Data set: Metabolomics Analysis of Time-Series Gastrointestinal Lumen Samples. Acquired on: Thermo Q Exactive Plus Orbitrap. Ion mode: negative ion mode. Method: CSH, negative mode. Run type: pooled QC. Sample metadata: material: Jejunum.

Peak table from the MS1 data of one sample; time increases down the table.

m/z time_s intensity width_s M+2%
176.9479 310 3.3e5 15 -
325.1832 310 2.8e5 12 -
155.9454 310 2.5e5 14 -
446.2223 310 1.4e5 5 -
880.6173 310 1.2e5 2 -
220.0189 311 1.9e5 6 -
447.2166 311 1.9e5 5 -
366.9923 311 1.1e5 6 -
588.4746 311 3.4e5 4 36
310.9012 312 2.1e5 23 -
297.9966 312 1.8e5 12 -
409.2435 312 1.6e5 10 -
508.3480 313 3.3e5 21 -
286.9109 313 4.6e5 14 -
445.2201 313 3.6e5 14 -
288.9078 313 3.1e5 13 -
212.9260 313 2.7e5 7 -
292.9449 314 1.6e5 6 -
212.1342 314 5.8e5 3 -
213.0890 314 1.4e5 6 -
156.9418 315 2.2e5 15 -
268.9004 315 1.3e5 4 -
233.9230 316 2.0e5 12 -
370.2427 316 2.0e5 11 -
234.9197 316 3.3e5 16 -
804.5745 316 1.2e5 6 -
135.0343 317 2.2e5 8 -
904.6174 317 7.5e5 4 23
483.3258 317 6.5e5 13 -
482.3317 317 4.5e5 22 -
212.1251 317 3.0e5 3 -
439.2822 317 2.3e5 12 -
596.4799 317 1.9e5 3 -
924.5927 317 1.3e5 2 -
334.1056 317 1.3e5 5 -
175.9518 317 1.1e5 5 -
208.9335 318 8.1e5 15 -
590.4906 318 1.5e5 2 -
212.0960 318 2.0e5 9 -
292.8905 319 2.4e5 21 -
396.9295 319 2.3e5 15 -
213.1358 319 1.3e5 3 -
116.9269 319 1.3e5 2 -
210.9304 319 4.6e5 14 -
489.3936 319 1.3e5 3 -
121.0279 319 1.2e5 2 -
558.4642 321 3.2e5 4 -
798.6006 322 2.6e5 4 -
588.4748 322 2.5e5 5 -
910.6280 322 1.8e5 3 -
509.3508 322 1.3e5 3 -
763.5483 322 1.3e5 2 -
496.8889 322 1.1e5 3 -
904.6173 322 2.0e5 5 -
358.9451 322 1.7e5 2 -
481.3291 323 1.2e6 24 -
862.6071 323 5.3e5 3 19
374.8935 323 1.2e5 13 -
404.8956 323 1.1e5 2 -
297.1520 323 1.3e5 5 -
227.2006 323 1.3e5 3 -
212.1258 324 5.4e5 4 -
381.3726 324 4.4e5 4 -
137.0259 324 2.0e5 10 -
434.3372 324 1.6e5 4 -
403.3056 324 1.6e5 3 -
199.1692 324 1.5e5 3 -
336.9632 324 1.3e5 12 -
126.9997 324 8.9e5 11 -
359.1521 324 1.6e5 3 -
230.0480 325 2.2e5 3 -
284.2667 325 2.1e5 8 -
212.9263 325 2.0e5 5 -
382.9142 325 1.2e5 2 -
559.4715 325 8.1e5 4 -
433.3340 325 6.4e5 5 -
464.3290 325 5.2e5 5 -
449.3111 325 4.7e5 6 -
445.3524 325 3.9e5 6 -
311.1677 325 3.5e5 22 -
419.3186 325 3.1e5 6 -
577.4130 325 2.8e5 3 -
344.1344 325 2.0e5 4 -
619.4601 325 1.5e5 5 -
465.3244 325 1.3e5 4 -
378.2748 326 3.5e5 6 -
298.1291 326 2.5e5 5 -
316.1032 326 1.9e5 4 -
414.8860 326 1.5e5 8 -
226.0897 326 1.5e5 10 -
294.1785 326 1.2e5 2 -
533.4047 326 1.2e5 3 -
220.0190 326 1.6e5 7 -
212.0474 326 1.4e5 10 -
481.4247 327 1.4e5 4 -
196.0238 327 1.2e5 5 -
265.1470 327 1.2e5 8 -
314.9268 328 3.0e5 23 -
212.0993 328 1.7e5 3 -
264.0157 329 1.1e5 6 -
1174.7618 329 2.6e5 4 -
288.9079 329 2.2e5 5 -
447.2171 329 1.5e5 3 -
276.9418 329 1.2e5 4 -
334.1056 329 1.1e5 3 -
159.9741 330 2.1e5 3 -
116.9709 330 1.6e5 6 -
373.0092 330 1.9e5 10 -
649.4592 330 1.3e5 3 -
1173.7578 330 2.4e5 4 -
418.9117 330 1.7e5 13 -
463.3752 330 1.7e5 2 -
855.7780 330 1.7e5 3 -
673.5030 331 2.8e5 4 -
536.3941 331 8.1e5 4 -
792.5740 331 4.2e5 4 -
118.6029 331 1.7e5 4 -
127.3438 331 1.7e5 4 -
1212.7537 331 1.6e5 3 -
118.3494 332 1.0e6 4 -
126.9997 332 8.6e5 16 -
118.3521 332 5.2e5 4 -
516.4039 332 4.9e5 3 -
118.6002 332 3.4e5 4 -
431.3880 332 2.6e5 4 -
269.2478 332 2.0e5 4 -
1175.7737 332 9.9e5 4 37
212.0959 332 2.5e5 10 -
135.0343 333 2.4e5 10 -
1211.7496 333 2.3e5 4 -
304.2107 333 2.5e5 4 -
393.2942 333 2.4e5 4 -
148.1116 333 1.8e5 3 -
215.0034 334 4.3e5 26 -
213.1355 334 1.5e5 5 -
115.9191 334 1.4e5 2 -
892.6174 334 8.8e5 4 17
212.0477 334 2.5e5 4 -
886.5766 334 2.4e5 4 -
419.3185 334 2.3e5 8 -
137.0258 334 1.9e5 4 -
212.1026 334 1.9e5 5 -
316.1030 334 1.7e5 9 -
968.5813 334 1.2e5 3 -
331.2663 335 7.5e5 6 -
173.9561 335 4.0e5 23 -
212.0549 335 3.5e5 30 -
982.5955 335 1.9e5 4 -
287.9934 335 1.5e5 8 -
211.9282 335 1.3e5 2 -
450.3137 335 1.2e5 2 -
804.5746 336 4.1e5 5 -
469.2643 336 3.5e5 10 15
155.9455 336 2.7e5 15 -
577.4128 336 1.5e5 5 -
116.0238 336 1.3e5 2 -
440.2842 336 1.3e5 3 -
405.2666 336 1.2e5 3 -
141.0517 336 1.1e5 3 -
820.5972 336 8.6e5 5 -
262.0201 336 3.2e5 16 -
232.9782 336 3.1e5 20 -
403.3054 336 1.6e5 2 -
900.5934 336 6.3e5 5 -
368.2460 336 5.9e5 11 -
445.2201 336 3.9e5 24 -
156.9419 336 2.4e5 28 -
370.2427 336 2.1e5 7 -
439.2821 336 2.1e5 8 -
409.2434 336 1.7e5 7 -
887.5801 336 1.6e5 3 -
213.1319 336 1.5e5 5 -
297.1520 336 1.4e5 3 -
265.1468 336 1.1e5 6 -
174.9523 337 9.5e5 35 -
212.0472 337 1.9e5 3 -
220.0190 337 1.9e5 5 -
264.0157 337 1.2e5 7 -
114.9346 337 1.1e5 9 -
176.9479 337 3.3e5 27 -
212.9261 337 2.5e5 4 -
602.5038 338 1.5e5 2 -
212.0583 338 5.6e5 17 -
118.0282 339 1.9e5 5 -
924.6428 339 3.3e5 4 -
561.4871 339 3.3e5 6 -
868.6051 339 2.9e5 5 -
137.0260 339 1.8e5 4 -
815.5440 339 1.6e5 2 -
597.4716 339 1.4e5 4 -
777.5630 340 2.1e5 3 -
537.5069 340 1.1e5 3 -
212.0202 340 8.4e5 3 -
582.5088 340 3.9e5 4 -
876.6229 340 3.4e5 4 15
213.1355 340 1.5e5 2 -
599.4991 341 8.5e5 4 -
536.5029 341 3.6e5 4 -
212.0516 341 2.2e5 15 -
382.9140 342 1.1e5 9 -
